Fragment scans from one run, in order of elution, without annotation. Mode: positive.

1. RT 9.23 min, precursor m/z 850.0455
125.0986 6
184.0743 32
185.0711 6
281.2001 5
518.9316 6
543.9139 5
564.9534 6
587.3743 5
588.3811 6
591.4344 5
655.9708 6
675.9656 10
695.9714 7
705.3903 6
807.9109 6
807.9976 100
808.9907 12
850.0433 34

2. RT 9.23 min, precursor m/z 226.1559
98.9745 17
116.9672 12
136.9502 14
140.0018 13
143.9598 17
161.0874 14
163.9731 12
176.0246 19
179.1039 12
179.1202 17
184.9775 12
193.1149 13
203.1399 55
212.1461 46
215.1525 13
220.9132 14
221.0704 11
221.1473 100

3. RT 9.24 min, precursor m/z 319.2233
85.1029 7
95.0882 7
109.0996 9
113.0948 9
123.0954 6
135.0828 9
154.1729 6
157.1188 10
187.1034 6
241.2122 8
245.8926 8
251.1306 6
252.8357 11
263.2060 7
277.2124 11
297.1379 12
306.1474 9
319.2226 100

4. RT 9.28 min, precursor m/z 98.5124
86.0070 15
87.0050 100
87.0904 16
96.0100 56
96.0859 9
97.0118 11

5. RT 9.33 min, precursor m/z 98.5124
82.9915 19
87.0058 100
88.0041 42
88.0237 11
96.0093 91
97.0107 56

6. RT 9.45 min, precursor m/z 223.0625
91.0547 17
117.0652 14
143.0574 17
158.9718 16
159.9706 28
170.1116 33
171.1258 25
189.1124 17
189.1317 17
190.1364 22
198.1393 15
200.1340 14
200.9768 15
204.1168 14
207.0356 28
209.0114 14
212.1480 15
223.0633 100

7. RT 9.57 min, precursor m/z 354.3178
77.0083 5
97.0411 5
97.1056 6
131.0888 15
147.0835 9
160.9943 5
223.1374 5
285.2581 6
295.2791 5
313.1768 6
313.2868 16
313.6902 5
314.2938 8
331.3032 100
332.3062 28
342.7525 6
349.3025 9
354.3175 95

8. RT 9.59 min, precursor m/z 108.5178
87.0039 79
96.0091 56
97.0159 58
98.0133 100
98.9376 44
99.9515 54
105.0268 75
106.0147 56

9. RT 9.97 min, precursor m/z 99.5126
79.0164 14
82.0140 13
87.0061 15
88.0032 28
88.0219 33
89.0020 15
90.9449 10
91.0129 18
91.0729 16
96.0074 27
97.0113 100
98.0073 42

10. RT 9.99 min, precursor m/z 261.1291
101.0625 11
114.0034 14
116.9700 19
117.9649 8
132.9605 10
134.9811 12
135.0763 11
205.1155 17
210.9861 9
213.0069 21
214.0210 11
229.0512 12
233.8972 11
236.8759 9
238.0022 10
239.9526 10
245.1196 14
261.1307 100

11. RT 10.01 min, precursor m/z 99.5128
86.9083 12
88.0022 36
89.0037 23
91.0097 28
97.0113 100

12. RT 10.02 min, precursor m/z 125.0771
83.0597 17
99.0245 26
100.0166 21
102.9738 21
115.9666 21
116.9741 35
123.1518 11
125.0761 100

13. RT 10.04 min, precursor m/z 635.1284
211.1407 6
223.0583 8
225.0619 8
228.0423 7
290.0537 7
298.0876 8
301.0570 9
313.2718 17
344.2567 6
357.0651 14
358.0683 8
375.0652 6
427.7715 6
539.3796 7
632.4037 9
633.3629 15
633.4590 8
635.1304 100

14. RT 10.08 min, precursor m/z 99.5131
78.9998 54
87.0020 100
88.0055 75
89.0043 38
89.9469 20
97.0112 68

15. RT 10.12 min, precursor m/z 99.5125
74.9429 13
87.0041 53
88.0056 100
96.0102 17
97.0101 70
98.0080 17

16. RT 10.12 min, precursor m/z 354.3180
75.0267 27
77.0072 17
97.1001 14
99.0634 28
101.0404 12
113.0763 18
123.1144 11
131.0912 33
143.0913 17
147.0844 25
153.1061 13
168.1227 11
313.2940 53
315.2964 12
331.3014 100
332.2875 11
332.3288 11
354.3169 97

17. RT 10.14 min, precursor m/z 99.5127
74.9368 30
87.0008 41
88.0248 32
97.0080 100
98.0085 33

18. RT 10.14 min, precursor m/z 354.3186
77.0050 22
87.0278 8
95.0136 12
103.0598 22
113.0769 11
117.0728 25
125.1300 7
132.0961 9
140.9859 8
147.0837 7
149.0975 11
295.2736 7
307.2622 8
313.2881 11
331.3018 83
332.3077 22
349.3164 21
354.3192 100

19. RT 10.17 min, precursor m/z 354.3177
77.0065 5
95.0177 7
96.0158 6
99.0647 4
131.0863 11
147.0762 5
147.1194 5
161.0986 5
293.2115 5
296.2828 7
313.2934 23
314.2939 6
331.3046 100
332.3062 20
333.3101 6
349.3124 7
352.2137 7
354.3179 78

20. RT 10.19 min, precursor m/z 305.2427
209.0395 7
218.1243 10
238.9083 7
241.1965 6
280.8969 5
281.0321 7
292.2925 11
296.2564 18
302.9515 8
303.0888 7
303.2025 12
305.2435 100

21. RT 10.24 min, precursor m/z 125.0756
84.9623 49
113.0352 42
115.9654 77
116.9740 100

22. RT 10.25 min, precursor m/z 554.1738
115.9656 17
150.0960 15
223.0616 81
225.0430 57
281.0545 24
285.0084 28
297.9874 15
299.0599 100
299.0937 19
355.0678 23
357.0703 16
371.1039 64
372.0975 26
373.0980 16
374.0818 15
395.7714 18
527.9873 19
528.9921 22

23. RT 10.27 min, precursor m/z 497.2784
195.0998 6
203.1401 6
208.9904 6
222.8678 6
227.1217 6
243.1738 6
301.1250 7
325.7232 6
350.7812 6
354.3054 8
367.2626 5
387.3216 6
389.2937 8
420.7079 6
441.2034 6
494.2788 6
494.3130 6
497.2798 100

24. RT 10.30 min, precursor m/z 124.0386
80.0480 5
107.0606 3
109.0368 5
119.9576 2
124.0372 100

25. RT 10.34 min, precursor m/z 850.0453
138.0597 9
175.9854 17
184.0736 29
258.9631 10
341.9240 9
350.2868 9
419.1243 8
451.9537 10
543.9620 20
675.9742 14
764.9414 9
808.0056 100
808.9955 33
810.0082 9
846.6964 12
846.8568 10
848.5297 9
850.0563 54

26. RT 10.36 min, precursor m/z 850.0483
184.0725 18
186.0812 11
226.9139 8
389.3009 10
451.9631 9
462.1692 9
515.4199 18
523.8528 10
532.4259 10
563.9768 9
659.2525 9
729.3331 8
808.0010 100
809.0029 36
846.5292 14
846.6612 13
848.5451 11
850.0563 53

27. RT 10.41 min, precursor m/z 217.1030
84.0359 6
133.9298 7
134.9162 3
135.9148 4
151.9409 5
152.9745 7
158.0708 4
169.9585 9
174.9590 15
175.0123 9
177.0160 4
194.9621 5
217.1042 100

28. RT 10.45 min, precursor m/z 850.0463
140.0680 5
184.0699 21
478.3180 8
502.0065 6
515.4478 6
583.9735 7
620.1558 6
660.4758 6
666.3867 6
675.9362 6
695.9736 6
807.9977 100
808.9944 12
809.0645 6
835.6599 5
847.5533 5
848.4460 6
850.0492 59

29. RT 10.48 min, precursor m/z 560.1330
223.0603 16
224.0625 17
225.0567 23
226.0444 14
227.0398 23
228.0398 12
288.0039 8
299.0666 10
300.0710 13
301.0567 18
302.0589 15
357.0632 17
358.0688 16
372.0995 14
373.0994 44
374.1017 35
375.0966 20
560.1310 100

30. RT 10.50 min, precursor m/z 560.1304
223.0637 14
224.0621 22
225.0467 20
226.0459 13
227.0398 17
287.0085 14
300.0589 12
301.0579 28
302.0558 13
356.0632 9
357.0660 16
358.0660 23
359.0663 9
372.1006 15
373.0973 23
374.0964 27
375.0983 19
560.1313 100

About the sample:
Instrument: maXis
Run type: blank
Project: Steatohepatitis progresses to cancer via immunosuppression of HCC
